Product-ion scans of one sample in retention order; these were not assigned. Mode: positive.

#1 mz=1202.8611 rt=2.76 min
LARGE [over 30%]: 100.112	142.086	156.102	171.149	199.143	224.164	298.212	323.232	397.279	425.312.

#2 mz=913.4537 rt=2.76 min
LARGE [over 30%]: 913.452. SMALL [up to 10%]: 157.198	170.094	306.136	532.988	703.825	777.245	819.325.

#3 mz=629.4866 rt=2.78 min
LARGE [over 30%]: 629.486. SMALL [up to 10%]: 89.060	130.051	133.086	217.864	269.083	318.239	348.214	458.363	501.501.

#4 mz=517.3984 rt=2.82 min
LARGE [over 30%]: 238.141. MEDIUM [10 to 30%]: 215.198.

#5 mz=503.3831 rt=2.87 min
LARGE [over 30%]: 224.126. MEDIUM [10 to 30%]: 503.385.

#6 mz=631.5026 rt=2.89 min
LARGE [over 30%]: 631.501. SMALL [up to 10%]: 60.980	214.773	214.799	250.140	318.241	334.237	336.252	350.230	352.249.

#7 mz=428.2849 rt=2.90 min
LARGE [over 30%]: 428.285. SMALL [up to 10%]: 123.063	325.329	372.223.

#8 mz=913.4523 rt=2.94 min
LARGE [over 30%]: 913.451. SMALL [up to 10%]: 88.085	217.560.

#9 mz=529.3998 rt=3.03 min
LARGE [over 30%]: 184.074. SMALL [up to 10%]: 86.097	215.189.

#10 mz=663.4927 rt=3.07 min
LARGE [over 30%]: 366.225	663.489. MEDIUM [10 to 30%]: 210.110	215.085	320.257	495.265. SMALL [up to 10%]: 60.898	184.073	194.116	215.058.

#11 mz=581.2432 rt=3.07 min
LARGE [over 30%]: 337.024	393.086	469.118	525.180	581.243. MEDIUM [10 to 30%]: 57.071	147.117	184.074	214.926	239.047.

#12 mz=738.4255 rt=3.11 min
LARGE [over 30%]: 102.128. SMALL [up to 10%]: 60.979.

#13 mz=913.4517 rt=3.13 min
LARGE [over 30%]: 913.452. SMALL [up to 10%]: 82.894	129.961	167.085	763.082	862.219	911.447.

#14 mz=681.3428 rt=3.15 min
LARGE [over 30%]: 60.983	89.060	97.892	163.803	266.108	289.020	289.060	441.131	475.674	589.832.

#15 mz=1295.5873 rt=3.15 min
LARGE [over 30%]: 659.287.

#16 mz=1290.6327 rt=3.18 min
LARGE [over 30%]: 525.181	581.244	637.307. SMALL [up to 10%]: 104.108	337.024	393.086	469.118.

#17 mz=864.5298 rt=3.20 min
LARGE [over 30%]: 525.180	581.243	637.305. MEDIUM [10 to 30%]: 215.155	228.233	337.024	393.085. SMALL [up to 10%]: 184.073	239.046	469.115.

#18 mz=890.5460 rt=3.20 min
LARGE [over 30%]: 525.181	581.243	637.304. MEDIUM [10 to 30%]: 337.024	393.085. SMALL [up to 10%]: 104.107	216.236	216.261	469.117.

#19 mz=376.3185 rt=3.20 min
LARGE [over 30%]: 376.318. SMALL [up to 10%]: 209.962	216.227	216.252.

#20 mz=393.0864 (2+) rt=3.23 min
LARGE [over 30%]: 83.050	337.024	393.086. MEDIUM [10 to 30%]: 57.071. SMALL [up to 10%]: 151.016	163.015	216.072.

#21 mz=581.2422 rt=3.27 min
LARGE [over 30%]: 337.024	393.086	469.118	525.180	581.243. MEDIUM [10 to 30%]: 57.071	83.050	147.117	239.047. SMALL [up to 10%]: 413.054.

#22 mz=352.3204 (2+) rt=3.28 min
LARGE [over 30%]: 67.055	81.070	95.086	109.102	123.117	335.295. MEDIUM [10 to 30%]: 57.071	83.086	216.500	317.284.

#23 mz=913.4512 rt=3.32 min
LARGE [over 30%]: 913.451. SMALL [up to 10%]: 84.023	89.070	90.119	134.913	137.877	306.894	533.318	911.438.

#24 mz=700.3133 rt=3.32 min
LARGE [over 30%]: 659.287.

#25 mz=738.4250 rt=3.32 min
LARGE [over 30%]: 102.128. MEDIUM [10 to 30%]: 215.032. SMALL [up to 10%]: 60.082	215.058.

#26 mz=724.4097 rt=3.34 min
LARGE [over 30%]: 88.113. SMALL [up to 10%]: 60.980.

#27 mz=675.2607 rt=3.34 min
LARGE [over 30%]: 62.080	89.060	104.107	126.930	184.073	353.329	534.605	675.256.

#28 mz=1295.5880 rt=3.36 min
LARGE [over 30%]: 659.287.

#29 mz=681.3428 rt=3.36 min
LARGE [over 30%]: 53.977	58.038	60.982	89.060	104.108	184.073.

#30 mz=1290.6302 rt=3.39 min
LARGE [over 30%]: 525.180	581.243	637.306. SMALL [up to 10%]: 104.107	337.023	393.086	469.119.

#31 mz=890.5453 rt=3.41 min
LARGE [over 30%]: 525.180	581.243	637.306. MEDIUM [10 to 30%]: 215.160	337.022	393.087. SMALL [up to 10%]: 469.117.

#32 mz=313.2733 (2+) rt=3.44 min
LARGE [over 30%]: 313.274. MEDIUM [10 to 30%]: 57.071	71.086	85.102	95.086. SMALL [up to 10%]: 57.034	67.055	81.070	83.086	109.101.

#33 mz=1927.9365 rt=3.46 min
LARGE [over 30%]: 525.181	581.244	637.306	638.310. MEDIUM [10 to 30%]: 582.247. SMALL [up to 10%]: 337.024	393.087	469.118	526.185.

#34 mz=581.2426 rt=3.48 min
LARGE [over 30%]: 337.024	393.086	469.119	525.181	581.243. MEDIUM [10 to 30%]: 57.071	83.050	147.117	239.047. SMALL [up to 10%]: 413.056.

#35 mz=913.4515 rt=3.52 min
LARGE [over 30%]: 913.451. SMALL [up to 10%]: 197.805	302.205	638.699	789.052.

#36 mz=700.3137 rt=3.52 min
LARGE [over 30%]: 659.287.

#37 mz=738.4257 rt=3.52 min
LARGE [over 30%]: 102.128. MEDIUM [10 to 30%]: 215.045. SMALL [up to 10%]: 60.902	215.071.

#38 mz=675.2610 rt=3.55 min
LARGE [over 30%]: 59.050	59.067	60.975	110.950	135.905	184.072	293.147	306.354	532.766	675.259.

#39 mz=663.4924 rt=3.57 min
LARGE [over 30%]: 366.225	663.488. MEDIUM [10 to 30%]: 194.115	196.095	210.110	320.257. SMALL [up to 10%]: 178.120	180.100	439.204	495.266.

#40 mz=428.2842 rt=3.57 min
LARGE [over 30%]: 428.284. SMALL [up to 10%]: 60.981	64.990	72.061	85.029	150.042	309.278	325.329	372.222.

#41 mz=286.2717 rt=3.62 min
LARGE [over 30%]: 286.272. SMALL [up to 10%]: 58.066	215.234	241.236	268.299.

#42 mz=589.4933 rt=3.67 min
LARGE [over 30%]: 589.493. SMALL [up to 10%]: 112.903	148.087	152.142	308.221	336.252	431.373	554.462.

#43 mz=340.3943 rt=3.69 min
LARGE [over 30%]: 340.395. SMALL [up to 10%]: 55.055	57.071	60.983	69.071	81.070	83.086	84.089	95.086	302.210.

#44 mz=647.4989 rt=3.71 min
LARGE [over 30%]: 647.491. MEDIUM [10 to 30%]: 184.074	194.115	216.844	220.130	280.151. SMALL [up to 10%]: 208.131	216.820	236.125	350.232.

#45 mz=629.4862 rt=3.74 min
LARGE [over 30%]: 629.487. MEDIUM [10 to 30%]: 214.787	348.221. SMALL [up to 10%]: 60.091	60.981	89.060	139.173	334.237	350.231	529.398.

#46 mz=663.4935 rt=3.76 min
LARGE [over 30%]: 366.226	663.489. MEDIUM [10 to 30%]: 196.095	210.110	320.256	495.268. SMALL [up to 10%]: 180.099	194.116	439.206	551.329.

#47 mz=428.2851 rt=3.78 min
LARGE [over 30%]: 428.285. SMALL [up to 10%]: 58.080	60.063	60.981	85.029	325.330	372.221.

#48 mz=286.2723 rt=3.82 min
LARGE [over 30%]: 286.272. SMALL [up to 10%]: 58.066	218.013	241.236.

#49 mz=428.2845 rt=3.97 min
LARGE [over 30%]: 428.284. SMALL [up to 10%]: 60.984	85.029	325.330	372.222	423.193.

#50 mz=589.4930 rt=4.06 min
LARGE [over 30%]: 589.493. MEDIUM [10 to 30%]: 214.902. SMALL [up to 10%]: 60.944	89.060	125.889	308.220	321.256	336.251	571.478.

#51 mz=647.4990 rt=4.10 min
LARGE [over 30%]: 214.797	220.131	647.492. MEDIUM [10 to 30%]: 194.116	223.118	280.152	318.241. SMALL [up to 10%]: 334.235	336.250	350.230.

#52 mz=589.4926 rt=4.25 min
LARGE [over 30%]: 589.492. SMALL [up to 10%]: 268.233	292.226	308.218	317.662	321.258	336.252	430.833	554.458	571.484.

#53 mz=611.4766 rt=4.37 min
LARGE [over 30%]: 611.476. MEDIUM [10 to 30%]: 214.844	332.220. SMALL [up to 10%]: 60.966	214.818	268.755	302.166	313.278	450.907	514.061.

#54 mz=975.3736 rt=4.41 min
LARGE [over 30%]: 975.374. SMALL [up to 10%]: 167.086	214.882	214.907	485.131	511.135	512.146	526.166	553.170	745.361.

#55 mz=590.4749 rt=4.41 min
LARGE [over 30%]: 590.478. MEDIUM [10 to 30%]: 292.226	320.257. SMALL [up to 10%]: 60.982	89.060	94.994	453.142.

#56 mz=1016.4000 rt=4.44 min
LARGE [over 30%]: 975.373. SMALL [up to 10%]: 302.165.

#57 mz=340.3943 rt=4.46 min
LARGE [over 30%]: 340.394. SMALL [up to 10%]: 60.082	245.955	312.220.

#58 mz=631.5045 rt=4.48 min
LARGE [over 30%]: 631.502. SMALL [up to 10%]: 89.060	194.115	250.141	318.241	334.238	350.230	460.380	487.389	503.385.

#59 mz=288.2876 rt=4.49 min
LARGE [over 30%]: 288.287. SMALL [up to 10%]: 90.977	106.086	116.071	227.219.

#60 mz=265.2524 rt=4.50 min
LARGE [over 30%]: 83.086	265.252. MEDIUM [10 to 30%]: 69.070	81.070	95.086	97.102	109.102	121.101	135.117	247.242.

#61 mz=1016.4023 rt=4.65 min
LARGE [over 30%]: 975.374. SMALL [up to 10%]: 511.135.

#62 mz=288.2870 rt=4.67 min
LARGE [over 30%]: 288.287. SMALL [up to 10%]: 215.251.

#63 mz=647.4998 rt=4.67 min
LARGE [over 30%]: 220.131	338.237	366.232. MEDIUM [10 to 30%]: 180.100	203.009	262.082	280.153	320.226	350.232	544.181.

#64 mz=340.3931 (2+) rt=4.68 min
LARGE [over 30%]: 340.394. SMALL [up to 10%]: 60.724	83.086	190.017	216.642.

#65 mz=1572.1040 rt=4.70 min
LARGE [over 30%]: 184.073	524.371	525.374. MEDIUM [10 to 30%]: 506.362. SMALL [up to 10%]: 185.077	507.363	1048.734.

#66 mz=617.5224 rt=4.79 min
LARGE [over 30%]: 617.523. MEDIUM [10 to 30%]: 336.251. SMALL [up to 10%]: 60.974	214.818	214.843	319.242	320.256	321.260	336.174	338.267.

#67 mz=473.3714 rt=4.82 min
LARGE [over 30%]: 473.372. MEDIUM [10 to 30%]: 191.116	210.110. SMALL [up to 10%]: 90.977	131.140	192.100	210.131	215.781	300.322	449.291.

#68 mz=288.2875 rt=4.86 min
LARGE [over 30%]: 288.288. SMALL [up to 10%]: 60.969	214.852.

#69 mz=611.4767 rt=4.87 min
LARGE [over 30%]: 611.476. MEDIUM [10 to 30%]: 332.219. SMALL [up to 10%]: 89.060.

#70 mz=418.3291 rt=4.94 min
LARGE [over 30%]: 215.852	274.213	418.325. MEDIUM [10 to 30%]: 60.947	66.054	67.082	250.033	362.187.

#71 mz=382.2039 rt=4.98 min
LARGE [over 30%]: 354.209. MEDIUM [10 to 30%]: 352.194. SMALL [up to 10%]: 382.201.

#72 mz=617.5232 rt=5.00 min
LARGE [over 30%]: 617.523. MEDIUM [10 to 30%]: 336.251. SMALL [up to 10%]: 60.974	214.826	214.852	318.242	320.258	321.262	338.268.

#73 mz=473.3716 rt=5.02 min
LARGE [over 30%]: 473.372. MEDIUM [10 to 30%]: 191.115	210.110. SMALL [up to 10%]: 60.983	192.101	302.155.

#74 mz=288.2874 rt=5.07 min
LARGE [over 30%]: 288.287. SMALL [up to 10%]: 88.076	90.977	106.086	116.071	227.220.

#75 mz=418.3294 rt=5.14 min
LARGE [over 30%]: 215.851	274.215	302.181	418.327. MEDIUM [10 to 30%]: 107.982	244.213	255.795	349.138	413.843	413.909.

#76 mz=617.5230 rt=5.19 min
LARGE [over 30%]: 617.521. MEDIUM [10 to 30%]: 336.251. SMALL [up to 10%]: 320.259	321.261	338.267.

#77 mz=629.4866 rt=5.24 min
LARGE [over 30%]: 262.142	276.157	629.484. MEDIUM [10 to 30%]: 89.060	217.276	336.251	350.229	527.420. SMALL [up to 10%]: 206.115	232.169.

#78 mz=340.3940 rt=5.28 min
LARGE [over 30%]: 340.394. SMALL [up to 10%]: 60.081.

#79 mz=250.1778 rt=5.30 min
LARGE [over 30%]: 91.055	250.177. SMALL [up to 10%]: 174.031	218.075	218.099.

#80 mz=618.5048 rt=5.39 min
LARGE [over 30%]: 618.511. MEDIUM [10 to 30%]: 320.256. SMALL [up to 10%]: 214.817	214.843	336.252	337.254.

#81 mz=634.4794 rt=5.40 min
LARGE [over 30%]: 214.766	214.792. MEDIUM [10 to 30%]: 58.949	60.983	89.060	133.086	302.208	320.253	336.252	337.254.

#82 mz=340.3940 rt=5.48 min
LARGE [over 30%]: 340.394. SMALL [up to 10%]: 60.081	216.638.

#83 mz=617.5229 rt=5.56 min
LARGE [over 30%]: 617.517. SMALL [up to 10%]: 216.827	319.223	320.261	321.259	336.251	338.268.

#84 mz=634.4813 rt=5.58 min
LARGE [over 30%]: 87.045	89.060	133.087	165.171	217.749	302.163.

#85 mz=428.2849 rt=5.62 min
LARGE [over 30%]: 428.284. SMALL [up to 10%]: 85.029	114.090	215.759	243.174	302.165	311.295	325.328	372.221.

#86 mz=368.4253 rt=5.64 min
LARGE [over 30%]: 368.425. SMALL [up to 10%]: 60.081.

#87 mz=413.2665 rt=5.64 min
LARGE [over 30%]: 215.890	301.141	413.265. MEDIUM [10 to 30%]: 189.015. SMALL [up to 10%]: 59.921	175.944	237.071	302.209	312.689.

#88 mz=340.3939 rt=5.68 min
LARGE [over 30%]: 340.394. SMALL [up to 10%]: 60.081	216.127.

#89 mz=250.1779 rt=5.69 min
LARGE [over 30%]: 91.055	250.177. SMALL [up to 10%]: 60.983	60.985.

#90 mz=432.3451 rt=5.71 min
LARGE [over 30%]: 89.060	137.060	173.096	215.746	302.283	397.345	415.356. MEDIUM [10 to 30%]: 133.086	302.179	414.372.

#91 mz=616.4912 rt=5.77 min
LARGE [over 30%]: 616.493. MEDIUM [10 to 30%]: 320.256. SMALL [up to 10%]: 89.060	133.086	318.241	319.224	334.235	335.237.

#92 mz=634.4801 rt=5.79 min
LARGE [over 30%]: 214.893. MEDIUM [10 to 30%]: 60.951	89.060	268.937.

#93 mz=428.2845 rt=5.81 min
LARGE [over 30%]: 428.284. SMALL [up to 10%]: 60.985	85.029	89.060	325.329	372.223.

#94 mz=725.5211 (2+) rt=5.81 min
LARGE [over 30%]: 133.086. MEDIUM [10 to 30%]: 116.002	126.631	131.071	155.812	177.112	250.834	261.096	563.438	958.271.

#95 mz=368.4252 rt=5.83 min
LARGE [over 30%]: 368.426. SMALL [up to 10%]: 60.082.

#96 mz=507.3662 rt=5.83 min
LARGE [over 30%]: 507.367. MEDIUM [10 to 30%]: 195.099	215.902. SMALL [up to 10%]: 90.978	95.086	189.043	251.126	313.275.

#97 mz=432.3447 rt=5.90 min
LARGE [over 30%]: 89.060	133.086	154.123	217.044	274.213. MEDIUM [10 to 30%]: 55.035	75.086	115.033	159.883.

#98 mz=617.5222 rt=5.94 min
LARGE [over 30%]: 617.519. MEDIUM [10 to 30%]: 336.251. SMALL [up to 10%]: 60.908	215.027	215.052	319.224	320.223	320.262	321.259.

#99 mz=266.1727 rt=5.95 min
LARGE [over 30%]: 266.172. SMALL [up to 10%]: 50.987	69.070	81.070	83.086	91.055	95.086	109.101	217.765	248.244.

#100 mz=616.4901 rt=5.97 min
LARGE [over 30%]: 616.493. MEDIUM [10 to 30%]: 319.224	320.256. SMALL [up to 10%]: 60.981	318.241	334.234	335.239.

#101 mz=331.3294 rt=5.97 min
LARGE [over 30%]: 290.303.

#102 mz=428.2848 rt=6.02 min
LARGE [over 30%]: 428.285. SMALL [up to 10%]: 213.780	227.196	311.297	325.328	368.250	372.220.

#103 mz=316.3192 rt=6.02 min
LARGE [over 30%]: 316.319. SMALL [up to 10%]: 216.961	274.062	302.170.

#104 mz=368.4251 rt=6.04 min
LARGE [over 30%]: 368.425. SMALL [up to 10%]: 60.081	215.909.

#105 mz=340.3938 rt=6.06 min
LARGE [over 30%]: 340.394. SMALL [up to 10%]: 60.081.

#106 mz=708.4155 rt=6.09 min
LARGE [over 30%]: 88.113. SMALL [up to 10%]: 60.979	184.074.

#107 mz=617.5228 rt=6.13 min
LARGE [over 30%]: 617.521. MEDIUM [10 to 30%]: 336.251. SMALL [up to 10%]: 60.985	302.219	319.226	320.260	321.260.

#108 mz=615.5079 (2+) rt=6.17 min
LARGE [over 30%]: 615.507. MEDIUM [10 to 30%]: 89.060	334.236. SMALL [up to 10%]: 57.071	87.045	133.086	177.113	215.631	215.656	318.241.

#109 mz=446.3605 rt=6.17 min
LARGE [over 30%]: 60.982	60.985	123.859	262.751	302.164	446.356.

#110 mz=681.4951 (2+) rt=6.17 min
LARGE [over 30%]: 133.086	177.112	509.186	565.248. MEDIUM [10 to 30%]: 120.190	297.260	337.482	453.124	621.311	901.946.

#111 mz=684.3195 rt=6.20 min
LARGE [over 30%]: 643.293. SMALL [up to 10%]: 89.060	133.086.

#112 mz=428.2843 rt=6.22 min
LARGE [over 30%]: 428.284. SMALL [up to 10%]: 164.176	302.202	325.329	372.221.

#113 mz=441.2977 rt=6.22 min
LARGE [over 30%]: 441.296. MEDIUM [10 to 30%]: 315.159. SMALL [up to 10%]: 81.070	88.113	119.086	144.839	191.857	277.312	328.925	368.684.

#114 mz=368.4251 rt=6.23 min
LARGE [over 30%]: 368.425. SMALL [up to 10%]: 60.081.

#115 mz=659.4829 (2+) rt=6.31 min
LARGE [over 30%]: 133.086	177.112. MEDIUM [10 to 30%]: 104.656	117.091	302.201. SMALL [up to 10%]: 107.739	964.600.

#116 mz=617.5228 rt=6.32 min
LARGE [over 30%]: 617.523. MEDIUM [10 to 30%]: 336.251. SMALL [up to 10%]: 60.984	319.226	320.257	321.259	338.267.

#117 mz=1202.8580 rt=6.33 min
LARGE [over 30%]: 100.112	128.107	156.102	199.145	214.866	214.892	224.164	298.212	323.233	425.312.

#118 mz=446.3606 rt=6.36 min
LARGE [over 30%]: 446.357. MEDIUM [10 to 30%]: 189.911	288.228	348.740.

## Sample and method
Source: Mus musculus
MS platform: Thermo Q Exactive HF-X Orbitrap
Study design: Mice carrying the p53 K316P mutation, which shifts p53 toward the cytoplasm, show higher liver lipid levels. Liver lipidomics compared four wild type and four K316P mutant mice to probe the mechanism.
Run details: method: reversed phase C18 lipidomics, positive/negative switching; material: liver; genotype: p53 K316P mutant; extract: water/methanol/MTBE liquid-liquid partition; strain: C57BL/6J
Dataset: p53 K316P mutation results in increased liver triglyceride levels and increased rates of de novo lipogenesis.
